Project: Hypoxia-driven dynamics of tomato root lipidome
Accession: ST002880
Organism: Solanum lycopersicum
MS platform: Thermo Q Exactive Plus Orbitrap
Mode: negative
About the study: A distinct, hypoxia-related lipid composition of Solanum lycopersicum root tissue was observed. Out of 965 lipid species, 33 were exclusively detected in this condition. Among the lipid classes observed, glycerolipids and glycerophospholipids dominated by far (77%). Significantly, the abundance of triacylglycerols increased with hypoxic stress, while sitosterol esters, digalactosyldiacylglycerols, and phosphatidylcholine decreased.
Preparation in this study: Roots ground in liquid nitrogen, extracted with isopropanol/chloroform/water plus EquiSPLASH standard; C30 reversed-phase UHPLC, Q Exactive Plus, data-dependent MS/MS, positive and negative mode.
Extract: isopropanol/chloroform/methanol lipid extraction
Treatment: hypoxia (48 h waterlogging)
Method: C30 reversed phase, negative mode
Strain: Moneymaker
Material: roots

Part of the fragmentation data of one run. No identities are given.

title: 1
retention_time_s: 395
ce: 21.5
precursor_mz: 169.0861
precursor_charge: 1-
Mz: [169.086, 162.412, 146.349, 132.220, 125.482, 125.096, 121.537, 108.441, 88.567, 71.049, 70.829, 65.293, 52.734, 52.143]
height: [36, 7, 6, 5, 5, 100, 6, 6, 6, 7, 38, 7, 6, 5]

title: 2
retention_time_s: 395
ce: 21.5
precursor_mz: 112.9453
Mz: [68.994]
height: [100]

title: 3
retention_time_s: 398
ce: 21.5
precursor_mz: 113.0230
Mz: [68.994]
height: [100]

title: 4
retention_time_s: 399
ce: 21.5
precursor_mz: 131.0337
Mz: [113.925, 99.924, 98.937, 89.949, 87.044, 85.064, 58.986]
height: [100, 65, 10, 8, 25, 12, 7]

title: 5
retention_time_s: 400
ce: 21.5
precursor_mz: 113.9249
Mz: [113.925, 97.930, 77.970, 69.998, 68.994, 53.056]
height: [100, 10, 1, 28, 29, 1]

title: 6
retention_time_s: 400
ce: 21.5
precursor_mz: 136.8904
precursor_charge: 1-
Mz: [136.890, 93.044, 93.033]
height: [100, 5, 6]

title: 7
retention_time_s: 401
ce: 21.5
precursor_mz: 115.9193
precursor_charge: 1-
Mz: [115.919, 99.924, 70.488]
height: [100, 9, 2]

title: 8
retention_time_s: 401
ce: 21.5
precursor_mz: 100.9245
Mz: [100.932, 100.925, 100.903, 99.924]
height: [100, 40, 1, 39]

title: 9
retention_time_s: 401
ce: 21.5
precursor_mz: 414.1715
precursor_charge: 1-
Mz: [369.173, 155.074, 144.922, 115.919, 100.932, 99.924, 59.988]
height: [100, 5, 45, 36, 16, 67, 4]

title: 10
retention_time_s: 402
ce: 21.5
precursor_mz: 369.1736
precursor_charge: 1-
Mz: [369.174, 321.559, 282.561, 132.193, 116.927, 69.585]
height: [100, 1, 1, 1, 7, 16]

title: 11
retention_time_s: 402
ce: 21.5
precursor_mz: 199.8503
Mz: [199.850, 112.887, 99.924, 64.894]
height: [100, 1, 5, 1]

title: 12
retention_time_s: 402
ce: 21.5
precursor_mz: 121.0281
Mz: [121.028, 70.890]
height: [100, 10]
